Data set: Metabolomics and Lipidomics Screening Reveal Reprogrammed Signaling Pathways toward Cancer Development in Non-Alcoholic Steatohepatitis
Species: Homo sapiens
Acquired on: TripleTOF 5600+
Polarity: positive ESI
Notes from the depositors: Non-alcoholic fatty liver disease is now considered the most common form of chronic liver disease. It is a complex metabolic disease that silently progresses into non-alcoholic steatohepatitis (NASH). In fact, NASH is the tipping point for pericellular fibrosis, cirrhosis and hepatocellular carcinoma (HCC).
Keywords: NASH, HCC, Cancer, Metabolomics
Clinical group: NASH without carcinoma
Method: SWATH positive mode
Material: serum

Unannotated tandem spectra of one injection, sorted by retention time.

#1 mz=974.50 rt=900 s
120.0802; 46 | 147.0756; 26 | 398.1997; 34 | 416.2135; 100 | 417.2174; 25 | 544.2836; 25 | 702.3331; 59 | 969.6165; 25 | 970.7779; 29 | 972.6677; 26

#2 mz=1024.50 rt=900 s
120.0812; 26 | 136.0770; 29 | 147.0761; 27 | 248.1281; 28 | 288.1551; 34 | 416.2136; 100 | 417.2178; 31 | 684.3522; 25 | 702.3359; 60 | 815.4319; 24

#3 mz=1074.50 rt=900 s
120.0808; 26 | 248.1260; 25 | 288.1568; 42 | 416.2177; 100 | 417.2199; 27 | 702.3456; 56 | 1050.7612; 23 | 1053.8948; 26 | 1055.7599; 20 | 1070.6560; 21

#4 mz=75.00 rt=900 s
53.0027; 8 | 53.0387; 7 | 59.0498; 100 | 60.0460; 5 | 60.0799; 8 | 61.0275; 11 | 61.0394; 5 | 69.0442; 29 | 70.0665; 8 | 73.0679; 6

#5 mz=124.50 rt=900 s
58.0653; 61 | 59.0498; 28 | 59.0738; 22 | 65.0374; 27 | 72.0813; 15 | 73.0669; 14 | 80.0507; 12 | 106.0666; 15 | 118.0867; 100 | 121.0270; 18

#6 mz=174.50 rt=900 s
65.0388; 14 | 118.0599; 8 | 131.0763; 10 | 135.0422; 16 | 149.0223; 100 | 150.0270; 13 | 158.0938; 12 | 158.1526; 31 | 161.0991; 12 | 162.1141; 12

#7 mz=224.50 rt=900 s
95.0875; 8 | 121.0295; 9 | 149.0246; 100 | 159.0672; 11 | 177.0568; 27 | 195.1047; 27 | 196.1020; 9 | 205.1624; 19 | 217.1092; 9 | 220.1843; 9

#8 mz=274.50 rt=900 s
121.0293; 4 | 149.0245; 100 | 150.0276; 10 | 195.1045; 18 | 205.0879; 5 | 209.1180; 18 | 251.1299; 4 | 256.2994; 11

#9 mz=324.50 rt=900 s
85.0294; 38 | 112.8967; 27 | 119.0498; 40 | 157.1029; 30 | 185.1350; 34 | 311.2189; 29 | 312.3268; 100 | 314.3413; 86 | 315.3406; 28 | 320.2993; 28

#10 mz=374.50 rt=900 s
105.0683; 91 | 121.0647; 29 | 149.0237; 27 | 351.1961; 27 | 353.2458; 38 | 354.2391; 42 | 356.2790; 100 | 357.2799; 24 | 358.2260; 86 | 359.2285; 22

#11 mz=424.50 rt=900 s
105.0694; 18 | 121.0630; 14 | 267.1215; 9 | 387.1797; 41 | 388.1874; 13 | 409.1617; 100 | 410.1633; 33 | 414.2995; 15 | 416.3128; 13 | 419.2116; 10

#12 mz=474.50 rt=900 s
341.0154; 36 | 413.2993; 20 | 429.0859; 28 | 445.1160; 40 | 455.2687; 33 | 457.2365; 24 | 458.3455; 100 | 459.3499; 33 | 462.2989; 20 | 467.2664; 19

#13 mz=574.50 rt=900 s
363.2882; 71 | 365.3101; 59 | 383.3264; 58 | 557.3358; 88 | 559.4731; 54 | 563.3267; 100 | 567.1644; 60 | 569.1765; 93 | 569.2963; 76 | 571.2990; 72

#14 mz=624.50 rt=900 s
355.0677; 54 | 359.2966; 62 | 377.3045; 92 | 395.3165; 50 | 413.3264; 63 | 610.1875; 100 | 611.1875; 50 | 611.3319; 70 | 613.2995; 67 | 615.3100; 44

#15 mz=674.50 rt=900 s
409.1612; 44 | 429.0882; 42 | 448.3181; 100 | 466.3259; 41 | 484.3400; 96 | 657.3520; 45 | 658.3589; 54 | 660.3674; 62 | 665.2674; 77 | 670.3600; 42

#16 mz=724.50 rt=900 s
425.1369; 87 | 700.4460; 52 | 702.4091; 64 | 703.3334; 100 | 705.3384; 59 | 707.4521; 63 | 708.4031; 68 | 715.3113; 65 | 717.3353; 99 | 720.3049; 78

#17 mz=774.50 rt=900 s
184.0743; 37 | 409.1671; 54 | 425.1404; 27 | 758.5651; 100 | 759.2343; 30 | 759.5728; 46 | 760.2224; 54 | 760.5864; 45 | 761.5697; 25 | 769.4711; 31

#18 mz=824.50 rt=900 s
120.0814; 9 | 129.1013; 9 | 425.1363; 100 | 426.1405; 20 | 427.1326; 13 | 807.5566; 12 | 817.4344; 8 | 818.4830; 12 | 820.0245; 10 | 820.5158; 13

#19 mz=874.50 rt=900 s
120.0800; 100 | 136.0768; 50 | 416.2097; 67 | 702.3395; 44 | 854.4091; 43 | 856.8295; 52 | 857.4464; 41 | 866.4730; 39 | 869.4947; 44 | 871.4426; 37

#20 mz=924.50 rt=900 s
120.0816; 58 | 136.0750; 60 | 248.1258; 36 | 398.2025; 30 | 416.2204; 100 | 493.2267; 29 | 702.3433; 51 | 887.5804; 30 | 912.3373; 31 | 922.4395; 33

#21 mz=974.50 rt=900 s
120.0806; 46 | 136.0770; 34 | 288.1566; 35 | 398.2078; 31 | 416.2126; 100 | 702.3379; 60 | 959.0004; 36 | 961.0349; 29 | 966.3146; 35 | 968.9407; 32

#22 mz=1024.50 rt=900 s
120.0819; 33 | 136.0769; 28 | 248.1268; 32 | 288.1588; 35 | 398.1982; 23 | 416.2145; 100 | 702.3462; 48 | 1009.1509; 21 | 1011.5090; 23 | 1015.2579; 23

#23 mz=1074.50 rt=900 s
120.0798; 27 | 248.1250; 26 | 288.1553; 46 | 416.2107; 100 | 417.2201; 25 | 702.3460; 60 | 1055.9258; 27 | 1057.3711; 28 | 1057.8915; 27 | 1068.6985; 26

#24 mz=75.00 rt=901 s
53.0035; 14 | 53.0397; 17 | 56.0498; 13 | 59.0496; 100 | 60.0497; 7 | 60.0797; 5 | 61.0362; 27 | 69.0443; 16 | 70.0649; 9 | 72.0429; 5

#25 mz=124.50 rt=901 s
58.0646; 63 | 59.0489; 41 | 59.0717; 24 | 65.0382; 36 | 72.0793; 12 | 73.0634; 15 | 118.0859; 100 | 119.0856; 12 | 121.0259; 20 | 122.0975; 19

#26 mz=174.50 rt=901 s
65.0373; 12 | 73.0645; 13 | 84.9592; 14 | 121.0262; 23 | 135.0440; 20 | 135.1011; 12 | 149.0215; 100 | 158.1523; 41 | 162.1135; 15 | 170.0959; 12

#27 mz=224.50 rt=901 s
93.0715; 8 | 121.0301; 9 | 149.0246; 100 | 150.0293; 8 | 159.0672; 12 | 177.0557; 26 | 195.1039; 29 | 205.1615; 31 | 207.0333; 8 | 219.1772; 8

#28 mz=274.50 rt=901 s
149.0240; 100 | 150.0272; 11 | 195.1027; 14 | 201.0461; 5 | 205.0845; 7 | 209.1172; 13 | 237.1134; 4 | 256.2999; 13

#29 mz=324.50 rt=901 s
85.0279; 28 | 112.8950; 26 | 119.0493; 32 | 199.1644; 28 | 277.2157; 29 | 285.2075; 40 | 312.3284; 100 | 314.3430; 73 | 318.2795; 33 | 320.2964; 34

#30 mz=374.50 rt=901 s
105.0697; 86 | 149.0222; 25 | 351.1979; 15 | 353.2358; 26 | 354.2419; 22 | 356.2773; 100 | 357.2843; 21 | 358.2249; 90 | 359.2310; 24 | 365.1577; 17

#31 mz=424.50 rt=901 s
105.0699; 21 | 121.0640; 20 | 267.1224; 19 | 387.1820; 48 | 388.1906; 13 | 409.1644; 100 | 410.1661; 32 | 411.2292; 14 | 416.3165; 25 | 421.2354; 13

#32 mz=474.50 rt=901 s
221.0859; 25 | 341.0175; 43 | 429.0897; 19 | 445.1226; 51 | 453.2382; 36 | 457.2783; 22 | 458.3506; 100 | 459.1859; 18 | 459.3446; 26 | 463.2774; 19

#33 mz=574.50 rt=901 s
363.2928; 79 | 383.3152; 58 | 553.2749; 85 | 557.3226; 61 | 559.3023; 81 | 561.2513; 65 | 565.3467; 74 | 567.1713; 84 | 567.2794; 60 | 569.3245; 100

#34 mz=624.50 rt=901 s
355.0707; 56 | 359.2960; 69 | 377.3040; 100 | 395.3157; 51 | 413.3269; 69 | 610.1827; 92 | 611.1815; 69 | 611.3239; 52 | 612.1728; 42 | 613.3043; 42

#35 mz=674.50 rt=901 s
429.0943; 68 | 448.3234; 100 | 484.3416; 95 | 485.3589; 39 | 657.2213; 40 | 657.3162; 60 | 660.3740; 56 | 661.3942; 46 | 663.3401; 39 | 665.2771; 48

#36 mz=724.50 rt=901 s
425.1388; 80 | 701.3615; 46 | 703.3486; 78 | 705.3560; 70 | 708.4180; 63 | 709.4098; 68 | 714.4113; 45 | 715.3538; 53 | 717.3424; 100 | 721.2966; 49

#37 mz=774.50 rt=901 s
184.0736; 51 | 409.1646; 42 | 425.1345; 25 | 758.2192; 38 | 758.5721; 100 | 759.2249; 28 | 759.5607; 51 | 760.5893; 36 | 768.4525; 20 | 769.4682; 32

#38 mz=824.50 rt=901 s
120.0828; 24 | 184.0740; 17 | 416.2171; 24 | 425.1364; 100 | 426.1451; 19 | 702.3376; 25 | 803.2952; 22 | 803.8884; 20 | 809.3204; 18 | 820.5218; 40

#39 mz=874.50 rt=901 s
120.0820; 84 | 136.0758; 62 | 416.2152; 100 | 702.3486; 56 | 719.8798; 45 | 853.5031; 61 | 854.3252; 45 | 857.1095; 51 | 864.4574; 55 | 872.8639; 46

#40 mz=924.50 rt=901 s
120.0820; 77 | 136.0766; 58 | 416.2142; 97 | 702.3406; 100 | 796.4005; 50 | 913.5115; 71 | 914.0371; 53 | 918.3035; 50 | 920.1293; 55 | 921.5729; 48

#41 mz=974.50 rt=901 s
120.0812; 45 | 136.0768; 35 | 248.1259; 36 | 288.1586; 31 | 398.2005; 46 | 416.2127; 100 | 684.3345; 28 | 702.3332; 78 | 703.3307; 29 | 971.4951; 33

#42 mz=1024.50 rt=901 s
120.0799; 33 | 136.0758; 24 | 248.1255; 32 | 288.1577; 36 | 416.2141; 100 | 702.3394; 48 | 703.3555; 41 | 740.3010; 28 | 1009.7740; 23 | 1018.2086; 24

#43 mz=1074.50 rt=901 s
120.0807; 25 | 248.1251; 29 | 288.1567; 56 | 416.2164; 100 | 702.3376; 74 | 815.4056; 29 | 926.4669; 26 | 1051.7684; 25 | 1055.9720; 25 | 1056.1030; 25

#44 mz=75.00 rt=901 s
53.0012; 16 | 53.0371; 5 | 55.0571; 9 | 59.0499; 100 | 60.0802; 6 | 61.0399; 5 | 65.0401; 8 | 69.0443; 21 | 73.0631; 4

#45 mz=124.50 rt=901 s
58.0659; 69 | 59.0475; 32 | 59.0725; 19 | 65.0382; 25 | 67.0481; 10 | 77.0384; 14 | 106.0621; 13 | 118.0858; 100 | 119.0888; 16 | 121.0310; 22

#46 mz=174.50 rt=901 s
121.0288; 16 | 128.0659; 14 | 135.0450; 33 | 149.0246; 100 | 149.1194; 14 | 150.0280; 15 | 157.0876; 13 | 158.1542; 65 | 170.1017; 13 | 171.1492; 22

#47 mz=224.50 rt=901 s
93.0698; 10 | 95.0859; 10 | 121.0302; 11 | 149.0251; 100 | 159.0677; 14 | 165.0594; 12 | 177.0560; 22 | 195.1046; 43 | 205.1580; 27 | 219.1792; 11

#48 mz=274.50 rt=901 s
121.0251; 6 | 149.0226; 100 | 150.0275; 12 | 195.1003; 14 | 205.0866; 7 | 209.1144; 9 | 256.3005; 8

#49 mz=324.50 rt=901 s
119.0486; 30 | 121.0989; 31 | 131.0843; 30 | 133.0971; 32 | 311.2173; 34 | 312.3214; 100 | 313.3210; 41 | 314.3379; 70 | 317.1178; 40 | 321.1480; 39

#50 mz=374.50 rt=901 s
105.0684; 68 | 149.0236; 23 | 351.1905; 19 | 353.2304; 15 | 354.2389; 18 | 355.0774; 15 | 356.2754; 57 | 357.2853; 18 | 358.2253; 100 | 359.2269; 24

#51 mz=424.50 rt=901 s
105.0717; 20 | 121.0674; 16 | 267.1262; 22 | 387.1819; 50 | 407.2119; 16 | 409.1649; 100 | 410.1668; 20 | 414.3058; 20 | 416.3128; 22 | 419.2418; 15

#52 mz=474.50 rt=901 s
147.0685; 25 | 221.0857; 23 | 341.0211; 66 | 369.1282; 30 | 429.0859; 33 | 445.1245; 43 | 455.2878; 32 | 458.3477; 100 | 459.3528; 30 | 467.2854; 44

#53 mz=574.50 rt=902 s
363.2863; 91 | 365.3032; 71 | 555.2842; 66 | 556.3974; 68 | 557.3375; 83 | 558.3318; 67 | 567.1545; 74 | 567.2611; 74 | 569.1802; 75 | 571.2814; 100

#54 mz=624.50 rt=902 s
355.0707; 41 | 359.2963; 56 | 377.3067; 100 | 395.3143; 54 | 413.3263; 71 | 610.1830; 84 | 611.1810; 67 | 611.3336; 60 | 612.1927; 45 | 613.3126; 49

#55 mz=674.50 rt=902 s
429.0862; 70 | 448.3236; 98 | 449.3242; 59 | 484.3447; 100 | 485.3551; 80 | 654.3872; 59 | 660.3651; 89 | 661.3809; 99 | 665.2781; 60 | 669.3378; 65

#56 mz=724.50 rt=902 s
701.3624; 77 | 703.3584; 51 | 704.3625; 56 | 705.3334; 68 | 708.4143; 100 | 709.4167; 57 | 711.3380; 49 | 715.3242; 46 | 717.3517; 89 | 718.3647; 51

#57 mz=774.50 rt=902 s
184.0721; 55 | 409.1638; 42 | 758.2366; 23 | 758.5691; 100 | 759.2257; 25 | 759.5662; 60 | 760.2164; 26 | 760.5875; 48 | 761.3737; 33 | 770.5019; 39

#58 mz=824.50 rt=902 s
120.0809; 37 | 416.2131; 25 | 425.1375; 100 | 804.5653; 28 | 805.4082; 31 | 808.8369; 24 | 810.5655; 30 | 816.3872; 38 | 820.5280; 60 | 821.5071; 31

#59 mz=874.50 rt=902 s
120.0816; 100 | 136.0759; 50 | 248.1215; 49 | 416.2154; 99 | 739.3906; 47 | 798.4175; 53 | 815.4277; 76 | 851.9814; 54 | 860.3209; 57 | 860.5790; 48

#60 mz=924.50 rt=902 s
120.0813; 65 | 136.0760; 46 | 416.2168; 100 | 702.3432; 70 | 911.9898; 48 | 912.9417; 36 | 913.5724; 37 | 915.3590; 38 | 922.0042; 43 | 924.5056; 38

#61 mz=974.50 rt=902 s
120.0813; 51 | 136.0763; 40 | 248.1237; 41 | 288.1553; 39 | 398.2023; 33 | 416.2139; 100 | 702.3258; 55 | 966.4600; 27 | 968.6744; 33 | 969.8242; 33

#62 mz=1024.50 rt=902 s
120.0798; 33 | 136.0748; 40 | 248.1240; 43 | 288.1588; 35 | 416.2144; 100 | 417.2153; 27 | 645.3228; 28 | 684.3302; 31 | 702.3447; 62 | 740.2940; 28

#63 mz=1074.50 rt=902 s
248.1240; 31 | 288.1562; 51 | 416.2125; 100 | 702.3296; 68 | 1052.7605; 30 | 1057.1271; 32 | 1057.3309; 29 | 1064.8115; 28 | 1066.9666; 32 | 1071.0690; 32

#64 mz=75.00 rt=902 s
53.0016; 18 | 59.0483; 100 | 60.0785; 9 | 61.0364; 24 | 67.0481; 4 | 69.0437; 18 | 70.0631; 4 | 73.0655; 6

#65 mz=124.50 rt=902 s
58.0664; 46 | 59.0506; 40 | 59.0745; 15 | 65.0397; 17 | 72.0823; 12 | 73.0671; 16 | 91.0547; 11 | 107.0711; 12 | 118.0884; 100 | 121.0334; 17

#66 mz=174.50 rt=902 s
65.0396; 34 | 84.9607; 21 | 105.0720; 26 | 107.0522; 26 | 120.0857; 19 | 121.0304; 31 | 135.0446; 48 | 147.0892; 25 | 149.0255; 100 | 158.1555; 65

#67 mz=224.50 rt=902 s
145.1014; 13 | 149.0235; 100 | 150.0268; 10 | 159.0640; 16 | 163.0767; 10 | 177.0537; 23 | 195.1001; 38 | 203.1456; 11 | 205.1577; 37 | 214.0878; 13

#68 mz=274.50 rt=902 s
57.0690; 5 | 149.0236; 100 | 150.0266; 10 | 195.1010; 18 | 205.0859; 5 | 209.1167; 9 | 256.2990; 15

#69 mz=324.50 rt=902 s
112.8939; 32 | 199.1673; 27 | 275.2022; 30 | 310.3026; 25 | 312.3262; 100 | 314.3405; 89 | 317.1159; 35 | 318.2791; 27 | 319.2841; 29 | 320.2971; 32

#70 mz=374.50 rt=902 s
105.0708; 93 | 149.0246; 38 | 351.1932; 23 | 353.2422; 14 | 354.2386; 23 | 356.2795; 67 | 357.2817; 20 | 358.2287; 100 | 359.2335; 30 | 371.2545; 20

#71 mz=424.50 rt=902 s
105.0718; 32 | 121.0650; 18 | 267.1267; 18 | 341.1929; 17 | 387.1794; 50 | 409.1644; 100 | 410.1650; 36 | 413.2577; 18 | 416.3083; 28 | 419.2377; 21

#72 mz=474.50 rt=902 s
221.0855; 22 | 341.0197; 57 | 429.0853; 30 | 445.1202; 61 | 446.1268; 21 | 447.1127; 20 | 455.2667; 31 | 458.2408; 20 | 458.3466; 100 | 459.3457; 26

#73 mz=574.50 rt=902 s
349.3094; 58 | 381.3109; 59 | 383.3168; 72 | 551.2581; 64 | 559.3303; 67 | 561.2363; 60 | 561.3271; 73 | 562.3391; 100 | 567.2843; 64 | 569.2872; 87

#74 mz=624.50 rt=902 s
355.0704; 69 | 359.2947; 75 | 377.3058; 100 | 413.3249; 81 | 601.3121; 57 | 610.1791; 88 | 611.1814; 65 | 611.3425; 61 | 613.3041; 61 | 615.3121; 67

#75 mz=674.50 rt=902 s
429.0967; 36 | 448.3267; 63 | 449.3255; 30 | 484.3465; 60 | 485.3515; 40 | 651.2435; 31 | 659.3751; 33 | 660.3793; 100 | 665.2757; 57 | 669.3289; 27

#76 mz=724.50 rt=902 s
425.1310; 57 | 701.3703; 50 | 702.3987; 68 | 703.3384; 100 | 705.3337; 79 | 707.3401; 65 | 708.4122; 82 | 713.3397; 56 | 715.3281; 52 | 717.3491; 92

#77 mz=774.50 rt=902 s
184.0741; 63 | 409.1601; 33 | 425.1323; 25 | 758.2337; 48 | 758.4038; 25 | 758.5544; 100 | 759.2347; 30 | 759.5721; 70 | 760.5919; 34 | 761.5829; 28

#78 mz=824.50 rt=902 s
120.0794; 43 | 136.0755; 26 | 425.1343; 100 | 702.3410; 25 | 805.3885; 34 | 814.3272; 31 | 816.4282; 28 | 820.5281; 31 | 821.5341; 46 | 822.2977; 28

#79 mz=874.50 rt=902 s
120.0804; 100 | 136.0747; 71 | 248.1237; 37 | 416.2141; 87 | 417.2076; 41 | 702.3311; 43 | 858.0937; 44 | 860.5974; 43 | 863.4357; 42 | 866.3866; 35

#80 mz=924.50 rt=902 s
120.0818; 76 | 136.0770; 58 | 248.1256; 35 | 288.1569; 33 | 416.2188; 100 | 702.3479; 40 | 900.1219; 29 | 910.7124; 61 | 915.4924; 29 | 919.7528; 29

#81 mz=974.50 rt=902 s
120.0819; 39 | 136.0761; 42 | 248.1238; 32 | 288.1573; 33 | 398.1986; 23 | 416.2146; 100 | 702.3433; 59 | 959.0906; 28 | 965.5195; 24 | 972.0595; 23

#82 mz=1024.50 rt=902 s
120.0803; 33 | 136.0748; 27 | 147.0751; 23 | 248.1228; 31 | 288.1539; 33 | 416.2129; 100 | 417.2176; 21 | 702.3416; 42 | 703.3409; 21 | 1012.6134; 22

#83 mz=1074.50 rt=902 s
136.0754; 22 | 147.0786; 23 | 248.1235; 27 | 288.1586; 35 | 416.2134; 100 | 645.3231; 22 | 702.3431; 35 | 815.4243; 28 | 1053.7994; 22 | 1058.0369; 20

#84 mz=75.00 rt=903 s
53.0008; 15 | 56.0537; 6 | 59.0499; 100 | 60.0491; 8 | 60.0786; 8 | 61.0315; 4 | 61.0416; 8 | 69.0451; 17 | 70.0666; 5 | 72.0464; 6

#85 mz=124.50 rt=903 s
58.0665; 91 | 59.0502; 51 | 59.0727; 34 | 65.0392; 34 | 73.0654; 20 | 77.0370; 21 | 79.0556; 14 | 91.0555; 17 | 118.0877; 100 | 121.0303; 25

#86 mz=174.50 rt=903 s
105.0676; 20 | 107.0492; 18 | 120.0828; 22 | 121.0272; 27 | 135.0419; 31 | 135.1035; 20 | 149.0232; 100 | 158.0926; 18 | 158.1534; 74 | 172.1156; 19

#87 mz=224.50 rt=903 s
149.0220; 100 | 159.0658; 12 | 165.0516; 13 | 177.0516; 23 | 193.1579; 14 | 195.0995; 32 | 205.1566; 20 | 211.1675; 13 | 217.1059; 17 | 220.1860; 12

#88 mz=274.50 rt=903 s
149.0220; 100 | 150.0248; 14 | 195.0997; 11 | 205.0858; 4 | 209.1170; 7 | 256.2978; 18

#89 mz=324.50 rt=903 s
112.8963; 18 | 157.1035; 20 | 281.2599; 18 | 283.1855; 30 | 311.2006; 18 | 312.3264; 100 | 314.3446; 61 | 317.1156; 17 | 318.2813; 24 | 321.1392; 25

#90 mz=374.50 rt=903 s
105.0708; 88 | 121.0659; 22 | 149.0244; 21 | 351.1992; 33 | 353.2499; 19 | 354.2432; 27 | 356.2796; 62 | 358.2296; 100 | 359.2311; 28 | 365.1758; 20

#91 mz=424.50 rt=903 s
105.0706; 25 | 267.1241; 38 | 285.1324; 18 | 387.1814; 46 | 409.1620; 100 | 410.1681; 32 | 411.2010; 22 | 416.3130; 16 | 419.2363; 29 | 421.2264; 15

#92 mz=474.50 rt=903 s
207.0314; 26 | 221.0847; 25 | 341.0146; 57 | 429.0847; 37 | 445.1133; 52 | 455.2723; 28 | 458.3435; 100 | 459.3456; 28 | 463.2772; 26 | 464.2644; 34

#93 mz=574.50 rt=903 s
363.2928; 69 | 551.2156; 100 | 554.3405; 60 | 555.2985; 63 | 558.3555; 60 | 562.3539; 68 | 563.3246; 75 | 567.1621; 89 | 567.2696; 87 | 570.3829; 89

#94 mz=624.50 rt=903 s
355.0729; 59 | 359.2973; 61 | 377.3072; 100 | 395.3177; 48 | 413.3272; 64 | 610.1811; 92 | 611.1814; 70 | 611.3421; 46 | 612.1870; 48 | 615.3068; 44

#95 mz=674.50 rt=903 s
448.3209; 83 | 484.3382; 94 | 652.2285; 62 | 653.2665; 44 | 655.3645; 54 | 660.3781; 100 | 661.3863; 63 | 665.2753; 88 | 667.2720; 56 | 671.3454; 45

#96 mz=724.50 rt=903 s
701.3438; 100 | 702.3674; 59 | 703.3309; 91 | 709.3218; 58 | 710.4157; 68 | 713.3751; 54 | 715.3310; 88 | 717.3447; 93 | 720.3049; 61 | 720.4268; 62

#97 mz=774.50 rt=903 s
184.0744; 71 | 409.1602; 33 | 758.2266; 25 | 758.5648; 100 | 759.2178; 33 | 759.5517; 55 | 760.5726; 34 | 768.4786; 26 | 769.4714; 31 | 771.4828; 24

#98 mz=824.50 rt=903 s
120.0816; 100 | 136.0755; 65 | 416.2139; 76 | 425.1340; 100 | 702.3481; 50 | 806.5684; 59 | 813.3707; 50 | 819.3979; 66 | 820.5291; 82 | 821.5179; 81

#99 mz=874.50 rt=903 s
120.0819; 86 | 136.0764; 73 | 248.1282; 37 | 398.1959; 36 | 416.2115; 100 | 702.3409; 46 | 850.5228; 41 | 856.5555; 56 | 862.6124; 39 | 868.4813; 36

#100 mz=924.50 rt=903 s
120.0809; 67 | 136.0761; 40 | 248.1254; 32 | 416.2102; 100 | 702.3356; 62 | 703.3410; 36 | 815.4260; 32 | 910.5730; 35 | 916.4639; 41 | 918.5018; 36

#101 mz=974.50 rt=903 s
120.0793; 46 | 136.0754; 38 | 248.1227; 39 | 288.1555; 39 | 416.2131; 100 | 556.2795; 25 | 702.3386; 58 | 703.3343; 23 | 815.4432; 25 | 967.5694; 27

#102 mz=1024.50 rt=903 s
120.0792; 34 | 248.1236; 25 | 288.1537; 36 | 398.1967; 22 | 416.2134; 100 | 417.2163; 24 | 702.3347; 50 | 815.4391; 27 | 1011.0377; 26 | 1018.7455; 27

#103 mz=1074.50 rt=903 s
288.1565; 51 | 416.2163; 100 | 417.2241; 29 | 702.3410; 60 | 703.3494; 29 | 1054.0929; 29 | 1055.6183; 30 | 1056.2422; 29 | 1060.2238; 29 | 1060.8033; 31

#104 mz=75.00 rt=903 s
53.0028; 14 | 53.0390; 6 | 58.0688; 6 | 58.8734; 6 | 59.0501; 100 | 60.0510; 5 | 60.0824; 17 | 61.0315; 20 | 69.0449; 19 | 72.0805; 4

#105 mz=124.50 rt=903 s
58.0655; 73 | 59.0503; 37 | 59.0722; 20 | 65.0396; 24 | 73.0661; 14 | 109.0127; 13 | 114.0917; 19 | 118.0860; 100 | 121.0297; 19 | 122.0959; 20

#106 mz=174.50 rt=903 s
65.0389; 26 | 77.0383; 25 | 117.0656; 19 | 121.0281; 26 | 121.1017; 19 | 128.0600; 26 | 133.0624; 20 | 135.0429; 33 | 149.0221; 100 | 158.1518; 53

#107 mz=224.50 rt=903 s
149.0238; 100 | 159.0637; 27 | 165.0566; 20 | 177.0537; 33 | 195.1006; 57 | 205.1598; 50 | 211.1730; 16 | 217.1089; 20 | 220.1810; 40 | 222.1140; 19

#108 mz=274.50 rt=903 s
121.0291; 6 | 149.0238; 100 | 150.0263; 14 | 195.1024; 11 | 201.0519; 5 | 205.0891; 6 | 209.1175; 6 | 256.3010; 18

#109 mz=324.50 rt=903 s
85.0285; 15 | 112.8972; 17 | 133.0946; 16 | 183.1736; 16 | 285.2107; 15 | 298.2754; 20 | 312.3280; 100 | 313.3326; 24 | 314.3388; 66 | 315.3439; 23

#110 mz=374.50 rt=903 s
105.0706; 78 | 149.0240; 29 | 193.1220; 18 | 351.1882; 26 | 356.2823; 56 | 357.2867; 15 | 358.2299; 100 | 359.2334; 24 | 365.1684; 20 | 367.2008; 18

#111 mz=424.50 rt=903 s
105.0686; 35 | 121.0641; 30 | 185.1163; 23 | 267.1220; 58 | 341.1929; 27 | 387.1783; 67 | 409.1612; 100 | 410.1654; 29 | 416.3088; 22 | 419.2379; 24

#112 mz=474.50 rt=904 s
147.0682; 28 | 221.0883; 26 | 341.0184; 49 | 445.1288; 44 | 455.2501; 29 | 457.2497; 35 | 458.3455; 100 | 459.3465; 33 | 467.2910; 29 | 468.2788; 32

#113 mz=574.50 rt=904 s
363.2926; 93 | 381.3023; 71 | 551.2454; 76 | 555.2995; 76 | 556.3904; 62 | 558.4091; 62 | 565.3279; 61 | 569.2155; 100 | 570.3873; 71 | 571.2970; 70

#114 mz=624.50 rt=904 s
355.0721; 72 | 359.2970; 78 | 377.3066; 97 | 395.3126; 65 | 413.3267; 76 | 610.1847; 100 | 611.1918; 99 | 611.3360; 48 | 613.3046; 56 | 619.4860; 48

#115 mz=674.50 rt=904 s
429.0921; 62 | 448.3246; 88 | 449.3308; 54 | 466.3322; 50 | 484.3481; 100 | 655.3545; 38 | 660.3819; 57 | 661.2518; 33 | 661.3832; 60 | 665.2699; 39

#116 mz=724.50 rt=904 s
701.3728; 86 | 702.3605; 86 | 703.3430; 96 | 704.3568; 100 | 705.3528; 62 | 707.3518; 71 | 709.1980; 55 | 713.3701; 57 | 717.3505; 93 | 720.3246; 61

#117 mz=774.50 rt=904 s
184.0744; 65 | 409.1609; 35 | 758.2292; 40 | 758.5724; 100 | 759.2357; 23 | 759.5752; 47 | 760.2178; 23 | 760.5846; 47 | 765.4141; 25 | 770.5004; 25

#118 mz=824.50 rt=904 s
120.0818; 32 | 425.1366; 100 | 426.1388; 24 | 801.3192; 22 | 802.3909; 30 | 807.4887; 20 | 810.3791; 27 | 818.2013; 24 | 820.5316; 57 | 821.4507; 21
